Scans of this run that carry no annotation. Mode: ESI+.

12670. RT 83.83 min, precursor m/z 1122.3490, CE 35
mz,intensity
990.1469,100
890.1830,63
878.0841,62
991.0709,32
779.3652,12
790.0535,11
766.0696,11
1079.2589,11
554.0901,9
879.1370,8
1085.3867,8
666.2226,7
778.0441,7
1016.4614,6
995.2522,6
1112.5330,6
678.0945,6
1103.9099,5
657.8792,5
1086.0730,5
1021.6866,5
745.7911,5

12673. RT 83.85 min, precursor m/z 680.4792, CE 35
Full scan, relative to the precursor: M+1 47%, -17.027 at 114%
mz,intensity
662.6190,100
661.6279,43
647.0759,26
670.9885,18
582.5391,13
644.4176,12
482.4444,10
366.4493,10
645.3843,10
309.3267,8
519.8583,7
432.0441,7
378.4220,7
570.2153,6
493.1906,6
624.3040,6
497.5837,6
230.9959,6
329.2709,6
536.3521,5
507.6033,5
591.1043,5

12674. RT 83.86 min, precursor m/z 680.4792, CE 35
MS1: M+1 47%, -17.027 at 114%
mz,intensity
663.6068,100
645.6918,18
664.6913,14
477.3976,13
415.1618,12
389.3204,11
639.5346,11
607.4227,9
621.6062,9
644.8251,9
604.9409,9
496.9831,9
579.2905,8
623.6855,8
672.5297,8
425.9283,8
459.1600,7
649.8430,7
440.8190,7
480.5722,6
431.7199,6
449.0270,6

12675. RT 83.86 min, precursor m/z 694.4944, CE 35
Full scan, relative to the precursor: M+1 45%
mz,intensity
663.4012,100
607.4872,8

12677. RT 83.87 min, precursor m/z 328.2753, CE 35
mz,intensity
310.2870,100
250.2497,8
214.0885,6
282.3358,6
228.2104,5
249.0831,5
292.0940,5
227.1117,5
299.2374,4
213.1052,3
286.9662,3
130.0988,3
300.2295,3
144.1198,2
155.0138,2

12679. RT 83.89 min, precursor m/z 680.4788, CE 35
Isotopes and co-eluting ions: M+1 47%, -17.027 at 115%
mz,intensity
663.1313,100
644.8869,69
616.2355,37
654.2090,35
663.9218,34
651.5482,30
430.7918,27
575.4273,26
445.6795,26
645.5930,25
650.7465,23
461.5132,22
636.9877,21
495.0019,20
393.1394,20
434.5338,18
619.2604,17
493.4155,17
552.6638,17
624.0849,16
635.3571,16
439.4068,15

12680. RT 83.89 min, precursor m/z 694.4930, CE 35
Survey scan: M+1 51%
mz,intensity
663.3774,100
607.4059,7

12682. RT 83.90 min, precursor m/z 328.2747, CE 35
mz,intensity
310.2780,100
309.2621,14
292.1977,6
250.2889,4
214.1299,4
249.2583,4
128.9908,3
143.0704,3
213.0879,3
155.0445,3
228.1415,3
144.1040,3
95.0105,2
268.1281,2
282.2792,2
96.9716,2
111.0546,2

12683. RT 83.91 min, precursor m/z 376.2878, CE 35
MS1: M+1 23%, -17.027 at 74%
mz,intensity
341.3067,100
357.7098,60
359.1605,49
335.1082,24
366.7389,17
340.2845,16
132.9813,11
263.2032,11
208.2509,11
364.9816,10
320.2875,10
165.0898,9
243.0637,9
317.2249,8
336.7636,8
181.0882,8
329.3643,7
328.2939,7
347.7105,7
352.2972,7
235.1548,7
345.3124,6

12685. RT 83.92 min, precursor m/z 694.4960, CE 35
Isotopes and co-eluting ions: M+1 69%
mz,intensity
663.4542,100
607.3881,11
662.8143,6
676.1530,4

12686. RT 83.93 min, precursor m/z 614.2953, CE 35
mz,intensity
596.4579,100
595.4898,62
578.8289,43
573.2327,42
361.2979,37
572.4489,26
610.8805,24
369.3121,23
533.9067,19
442.4655,18
321.3013,17
554.6420,17
371.0653,16
539.4987,16
421.4229,16
456.4725,15
597.5659,15
395.2004,14
577.1322,14
476.1729,13
419.3356,12
553.4250,12

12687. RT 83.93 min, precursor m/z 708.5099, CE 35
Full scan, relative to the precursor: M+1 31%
mz,intensity
663.3961,100
607.4643,18
690.4326,5
606.8364,2

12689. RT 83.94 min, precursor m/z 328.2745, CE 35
mz,intensity
310.2545,100
309.2169,18
250.2253,8
282.2221,5
292.3052,5
249.1563,4
228.2257,4
155.0498,4
213.0962,4
299.2413,3
143.0344,3
129.0635,3
214.1091,3
156.0937,3
144.1170,3
311.1414,3
130.0383,3
123.1575,2

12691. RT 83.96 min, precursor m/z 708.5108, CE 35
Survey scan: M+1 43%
mz,intensity
663.5005,100
607.4354,15
662.8090,9
690.5848,4
689.8752,2

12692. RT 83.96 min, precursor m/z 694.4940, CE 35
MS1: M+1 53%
mz,intensity
664.4022,100
663.4293,45
677.4517,7
608.4589,7
662.7980,2

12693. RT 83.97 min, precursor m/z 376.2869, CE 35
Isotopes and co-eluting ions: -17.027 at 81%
mz,intensity
341.2360,100
359.1393,82
358.3248,49
367.3548,32
340.3488,26
334.4048,20
335.0295,18
346.6979,17
327.2661,16
153.1694,15
357.7021,15
298.3495,14
303.2758,14
349.1548,14
355.1320,11
364.2268,11
348.3322,10
112.9768,9
312.9919,8
320.0107,8
301.0999,8
245.8340,8

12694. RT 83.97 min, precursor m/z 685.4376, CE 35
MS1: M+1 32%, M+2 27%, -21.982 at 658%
mz,intensity
667.7060,100
555.8710,85
666.8414,83
649.7683,62
432.9147,39
676.3953,33
469.7678,29
479.0090,29
441.3885,28
625.9310,25
369.2545,24
295.0745,24
372.3267,22
421.7112,20
484.9615,19
640.7474,19
389.7116,19
411.0575,18
581.5166,17
639.1227,17
641.7009,17
652.8039,15

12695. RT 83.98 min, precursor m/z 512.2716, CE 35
mz,intensity
494.4522,100
503.6152,55
493.4874,32
449.4453,28
495.5566,25
407.2410,24
438.3693,23
247.2567,22
466.0546,22
286.9072,22
339.9652,20
297.2054,19
306.0439,18
284.2634,17
345.9747,17
401.2974,16
305.0425,16
476.2591,15
451.4818,15
424.1279,14
423.0625,14
510.0128,13

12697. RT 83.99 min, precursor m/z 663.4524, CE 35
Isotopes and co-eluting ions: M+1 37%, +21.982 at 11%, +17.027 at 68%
mz,intensity
607.3815,100
551.3416,59
495.3398,6

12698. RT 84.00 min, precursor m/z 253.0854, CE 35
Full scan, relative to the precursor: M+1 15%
mz,intensity
150.9649,100
225.0990,28
235.1028,26
238.1741,24
129.0919,12
197.0714,11
217.2014,10
195.1162,10
211.2028,9
152.0966,7
166.9787,7
176.9108,6
193.1184,6
179.2172,5
224.1179,5
181.0978,4
206.9697,4
183.2352,3
95.0696,3
123.0388,3
169.1280,3
209.1183,3

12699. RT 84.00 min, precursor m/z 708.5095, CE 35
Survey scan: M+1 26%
mz,intensity
663.4426,100
607.3719,16
690.2633,5

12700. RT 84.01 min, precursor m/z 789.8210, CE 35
mz,intensity
733.6036,100
677.5223,54
771.4645,38
772.2725,28
732.7081,20
758.1393,16
775.9139,15
780.7888,13
660.5011,12
730.1539,11
722.7187,11
427.4728,9
714.7748,9
715.5955,8
736.6519,8
753.2971,8
701.3167,7
749.7737,7
725.1460,7
710.6312,6
403.4382,5
743.1280,5

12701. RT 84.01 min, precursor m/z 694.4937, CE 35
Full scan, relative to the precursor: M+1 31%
mz,intensity
664.4719,100
663.4591,71
662.8541,7
608.4766,6
607.5416,6
677.5779,5
676.6071,4

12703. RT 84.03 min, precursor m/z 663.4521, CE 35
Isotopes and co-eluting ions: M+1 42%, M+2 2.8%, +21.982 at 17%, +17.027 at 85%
mz,intensity
607.3576,100
551.4236,51
495.4057,6

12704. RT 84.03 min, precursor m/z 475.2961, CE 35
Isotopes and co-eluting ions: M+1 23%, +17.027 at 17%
mz,intensity
419.1623,100
363.2666,34
457.0282,5
457.6538,3

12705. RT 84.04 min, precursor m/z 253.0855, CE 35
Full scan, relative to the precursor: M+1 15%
mz,intensity
150.9693,100
235.2759,28
238.0944,28
225.2356,21
129.0615,9
217.1755,9
178.9651,9
152.0985,8
232.2927,8
123.1368,5
103.0005,4
211.2199,4
174.9743,4
197.1323,4
177.0876,4
239.1209,4
195.0904,4
221.0220,3
193.0629,3
216.0686,3
226.2090,3
165.1107,3

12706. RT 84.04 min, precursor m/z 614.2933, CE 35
mz,intensity
595.7137,100
596.6354,80
568.3405,63
511.1229,39
469.4568,38
572.5685,29
553.5067,26
493.0720,26
573.2823,25
571.0234,21
501.5495,19
578.1035,19
441.6837,17
486.5449,17
565.6204,16
605.6275,16
452.8067,15
423.2443,14
497.7355,14
412.2955,14
181.0827,14
579.1149,14

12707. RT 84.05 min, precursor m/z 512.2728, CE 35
mz,intensity
494.2285,100
482.1297,56
495.4048,38
502.8877,32
466.2853,25
310.2449,24
332.3417,22
321.3961,22
296.6959,20
451.2963,18
467.3290,18
484.7069,18
447.2798,14
238.2367,13
371.0430,12
414.3770,11
453.9599,11
270.3245,11
377.2388,10
440.3541,10
439.4504,10
288.1222,10

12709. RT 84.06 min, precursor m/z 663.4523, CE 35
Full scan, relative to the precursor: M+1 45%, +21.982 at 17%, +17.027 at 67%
mz,intensity
607.3832,100
551.4066,53
495.3802,6

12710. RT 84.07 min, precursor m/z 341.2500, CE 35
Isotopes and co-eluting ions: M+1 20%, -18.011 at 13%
mz,intensity
323.3186,100
247.2443,7
135.1308,6
322.6917,5
121.1268,4
231.2026,3
108.9708,3
245.2676,3
217.0440,3
305.3457,2
161.0772,2
149.0094,2
172.9695,2
203.0471,2
299.2621,2

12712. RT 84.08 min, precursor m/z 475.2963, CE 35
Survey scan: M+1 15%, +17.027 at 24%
mz,intensity
419.1315,100
363.2159,43
457.2807,4
456.5221,2

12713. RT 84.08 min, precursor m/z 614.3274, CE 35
mz,intensity
596.4118,100
595.2543,61
568.0700,40
573.2590,34
597.4802,26
578.1484,23
551.6161,22
568.9791,20
513.4882,18
574.5156,17
371.2079,14
584.0593,13
549.5511,13
467.4230,12
465.4506,12
547.3887,12
524.4318,12
585.7093,11
605.0448,9
241.1611,9
265.2982,9
532.4107,9

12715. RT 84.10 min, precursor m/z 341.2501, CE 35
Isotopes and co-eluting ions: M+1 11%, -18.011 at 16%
mz,intensity
323.2607,100
247.2862,7
135.0744,5
121.0484,4
245.1847,3
217.1792,3
305.3563,3
231.1678,2
203.0763,2
149.1883,2
299.2357,2

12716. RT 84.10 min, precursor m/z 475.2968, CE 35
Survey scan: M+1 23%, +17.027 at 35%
mz,intensity
419.1338,100
363.2388,38
457.1096,6

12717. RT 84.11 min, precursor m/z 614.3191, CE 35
mz,intensity
596.3458,100
595.5612,96
590.6462,42
568.3298,35
501.6988,31
597.6057,27
403.7093,24
567.5577,24
572.6618,23
604.6920,22
323.2295,22
533.5773,21
412.2724,18
426.4337,17
555.6497,16
283.0447,16
573.5020,16
547.2948,15
416.3856,15
295.3692,14
592.5651,14
541.6553,14

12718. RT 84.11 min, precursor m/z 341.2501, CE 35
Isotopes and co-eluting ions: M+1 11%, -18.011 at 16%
mz,intensity
325.3026,100
307.3262,7
247.2755,3
301.2578,3
175.1196,2
109.0026,2
122.9985,2

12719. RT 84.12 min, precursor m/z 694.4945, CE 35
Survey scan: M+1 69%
mz,intensity
664.3761,100
663.4167,80
608.4714,9
607.4389,6
677.5136,6
676.5742,4

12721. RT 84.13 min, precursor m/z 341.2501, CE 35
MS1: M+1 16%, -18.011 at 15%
mz,intensity
323.2650,100
247.2888,7
134.9998,6
121.0231,5
305.3004,4
231.1375,4
203.0309,3
217.2088,3

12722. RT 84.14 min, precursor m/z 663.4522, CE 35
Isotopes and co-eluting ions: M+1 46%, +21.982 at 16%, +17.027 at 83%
mz,intensity
607.3559,100
608.4758,75
551.3113,52
552.4188,38
495.3471,7
496.4140,3
646.7697,2

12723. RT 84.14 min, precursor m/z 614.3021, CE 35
mz,intensity
596.4026,100
595.3646,68
572.3206,47
568.2297,44
598.8513,40
597.0509,40
395.1812,35
525.2380,33
599.6374,30
482.1882,28
367.4075,27
449.8495,25
545.9614,24
553.8449,22
580.8847,22
565.0278,21
339.4047,20
398.9380,18
573.3190,15
568.9453,15
407.4946,14
539.0794,14

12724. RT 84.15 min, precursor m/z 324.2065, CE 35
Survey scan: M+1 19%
mz,intensity
268.1521,100
212.0506,4

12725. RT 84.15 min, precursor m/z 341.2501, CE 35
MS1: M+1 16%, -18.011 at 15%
mz,intensity
325.2733,100
334.0749,4
247.2535,3
249.2982,3
109.1184,3
301.2800,3
306.7455,2

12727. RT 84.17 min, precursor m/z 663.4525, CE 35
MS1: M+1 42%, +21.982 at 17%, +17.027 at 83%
mz,intensity
607.3571,100
608.3823,67
551.3289,44
552.3599,30
495.3361,6
496.4927,3

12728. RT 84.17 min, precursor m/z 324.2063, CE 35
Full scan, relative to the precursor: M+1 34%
mz,intensity
268.1578,100
212.1306,3

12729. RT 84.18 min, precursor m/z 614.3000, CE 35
mz,intensity
596.3515,100
595.6843,46
567.8306,43
560.6428,28
528.3346,23
605.8550,22
572.1707,20
512.2730,19
590.3679,19
573.0479,18
592.1321,17
569.4571,17
568.7369,16
525.4972,15
554.4658,15
507.8773,13
287.1862,13
550.4230,13
483.5400,12
597.6740,10
413.2812,10
555.4354,10

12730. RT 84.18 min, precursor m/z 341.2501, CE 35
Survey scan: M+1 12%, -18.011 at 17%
mz,intensity
325.2632,100
324.2406,20
307.3709,5
108.9883,3
247.2531,3
306.7096,3

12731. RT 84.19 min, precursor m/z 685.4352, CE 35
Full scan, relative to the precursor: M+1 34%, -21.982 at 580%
mz,intensity
667.4218,100
666.5965,68
370.3643,44
639.4557,35
566.0455,29
383.1243,29
627.2056,27
617.8256,27
649.1353,26
668.7861,25
327.3674,25
622.5908,23
632.8416,22
595.4091,22
585.9913,22
358.9170,21
663.4710,21
640.3150,21
629.1074,20
428.9127,19
625.8828,18
224.9455,15

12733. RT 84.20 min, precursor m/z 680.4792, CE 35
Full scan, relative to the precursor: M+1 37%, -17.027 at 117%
mz,intensity
662.5535,100
661.5698,51
636.6780,39
663.4819,33
621.0421,19
634.4615,18
665.5096,17
644.3749,16
603.7504,13
540.1827,13
562.5826,12
325.2293,11
418.7996,10
563.6024,10
639.4885,9
537.4518,8
643.5703,7
649.3987,6
261.3079,6
342.2427,6
530.6877,6
581.9180,5

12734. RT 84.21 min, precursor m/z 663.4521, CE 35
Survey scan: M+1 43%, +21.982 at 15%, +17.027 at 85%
mz,intensity
608.3641,100
607.3642,94
551.3141,45
552.3488,43
495.3614,6
496.3113,4
646.5952,3
645.7697,2

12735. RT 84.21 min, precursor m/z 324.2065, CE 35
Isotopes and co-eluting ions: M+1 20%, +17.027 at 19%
mz,intensity
268.1985,100
212.1882,4

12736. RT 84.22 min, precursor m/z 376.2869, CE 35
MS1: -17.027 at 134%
mz,intensity
341.3323,100
359.2258,96
357.6960,88
367.2143,56
327.2794,25
335.2636,22
349.7812,15
134.0920,15
332.3851,15
331.3914,15
361.0097,14
240.9982,13
260.2354,12
276.2222,11
348.3678,11
300.1113,10
317.3802,10
294.0148,9
329.9969,9
344.2286,8
282.1763,8
346.3259,8

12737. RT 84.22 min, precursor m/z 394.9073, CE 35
mz,intensity
377.2822,100
376.2821,36
348.2987,28
337.2352,16
349.3422,9
359.0174,8
301.1754,6
251.1178,5
353.2481,5
281.2928,4
319.3926,4
293.1006,4
351.3047,4
222.2086,4
307.1200,4
289.9343,3
271.3072,3
279.1653,3
365.3734,3
386.3614,3
241.1824,3
323.2295,3

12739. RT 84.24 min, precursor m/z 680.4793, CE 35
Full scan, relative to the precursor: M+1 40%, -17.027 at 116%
mz,intensity
662.6901,100
661.6586,77
603.1948,46
560.5450,39
634.4642,37
619.4311,33
648.0811,27
520.2632,26
672.1202,21
570.1478,20
533.6803,19
405.0409,18
384.2551,17
663.6728,17
566.4672,15
493.2980,14
492.3747,13
263.2810,12
656.7297,11
519.6081,11
637.2753,11
517.3065,10

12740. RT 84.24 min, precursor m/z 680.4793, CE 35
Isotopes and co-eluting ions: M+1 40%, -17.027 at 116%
mz,intensity
663.8422,100
663.1362,93
646.0681,24
655.0670,23
671.8686,20
659.3124,18
617.4702,18
621.3155,18
269.9151,18
393.4073,16
467.1259,15
281.2787,14
526.2518,13
524.4951,13
620.4783,13
489.8595,13
625.1555,12
279.3219,12
377.2641,11
565.4167,11
664.9283,10
309.0999,10

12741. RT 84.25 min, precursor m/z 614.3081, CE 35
mz,intensity
596.6946,100
573.1191,91
595.9268,74
567.4723,53
597.8309,44
513.3825,41
581.9122,37
578.1663,32
595.1260,32
568.1761,30
257.0358,27
544.4627,26
433.3033,26
438.4831,24
550.2376,24
427.2192,24
463.3049,22
605.4438,21
555.8752,21
332.2632,21
352.8403,20
585.8942,19

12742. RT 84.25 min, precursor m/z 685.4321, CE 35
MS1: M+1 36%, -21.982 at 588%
mz,intensity
667.2377,100
676.2112,32
538.0314,31
666.5248,29
661.2044,27
648.9943,23
430.1232,21
625.8642,20
420.0892,14
520.4663,13
395.2945,12
603.3323,11
379.1837,11
604.4332,11
629.4710,10
545.8309,10
668.2701,9
403.4214,9
583.7745,9
669.5539,9
585.9648,8
596.6509,8

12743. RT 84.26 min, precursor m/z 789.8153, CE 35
mz,intensity
733.6569,100
771.6014,50
732.3229,25
677.6913,21
772.3281,19
754.3279,18
672.0505,11
736.9766,11
461.3820,10
535.7535,9
567.6470,8
763.1992,8
775.5698,8
477.2503,7
522.0953,5
373.3354,5
609.6292,5
668.2751,5
715.3923,5
465.1893,5
657.5132,5
474.3075,5

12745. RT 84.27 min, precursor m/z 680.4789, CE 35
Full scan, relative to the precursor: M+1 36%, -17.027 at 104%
mz,intensity
634.2607,100
662.0430,78
663.2629,78
671.1113,62
657.9373,56
649.9744,50
644.2646,46
678.8242,45
652.7893,37
621.2418,36
584.3888,32
572.0240,32
587.5403,32
450.2289,30
412.4068,25
476.5598,24
607.9890,23
404.3860,23
606.3749,22
599.6252,21
533.1119,20
278.1212,19

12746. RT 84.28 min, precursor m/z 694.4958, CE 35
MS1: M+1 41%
mz,intensity
663.4013,100
607.2473,6

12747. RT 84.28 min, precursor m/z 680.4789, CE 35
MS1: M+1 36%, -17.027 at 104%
mz,intensity
663.4160,100
651.0640,38
662.7638,29
623.7925,27
455.3740,24
449.4531,22
560.5106,22
309.3400,19
672.4305,17
385.4694,15
675.1334,14
646.6106,14
607.4581,14
350.7386,13
492.8820,13
635.7599,13
381.2816,13
393.1989,12
467.4584,12
509.6198,12
605.3776,12
664.7339,11

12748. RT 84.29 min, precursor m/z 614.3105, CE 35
mz,intensity
595.7957,100
567.5511,27
556.6448,21
351.1528,20
573.1199,19
578.5435,17
583.5284,17
440.5361,16
383.6790,16
565.3677,15
515.3221,13
596.7234,12
481.2534,11
211.9829,10
597.6640,10
604.9867,10
189.0633,10
340.4048,10
423.3928,9
283.0851,9
541.3770,9
320.3992,8

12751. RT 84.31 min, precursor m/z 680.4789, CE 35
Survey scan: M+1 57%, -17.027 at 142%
mz,intensity
663.3257,100
664.2568,27
646.1286,19
561.5994,17
649.6389,15
455.3817,15
605.5961,13
651.3954,13
251.0716,12
581.2386,11
525.5803,11
311.2699,11
335.0140,11
621.6611,11
309.7618,11
350.4266,10
445.2332,10
667.2916,8
563.8504,8
548.3435,8
341.4203,7
286.9492,7

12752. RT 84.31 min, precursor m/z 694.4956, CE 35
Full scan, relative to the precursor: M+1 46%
mz,intensity
663.4258,100
607.4496,4
675.6750,2
606.8164,2
676.6609,2

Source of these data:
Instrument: LTQ-FT (Thermo Fisher Scientific)
Sample: a blank or control run
Dataset: LC-MS analysis of parsley
Accession: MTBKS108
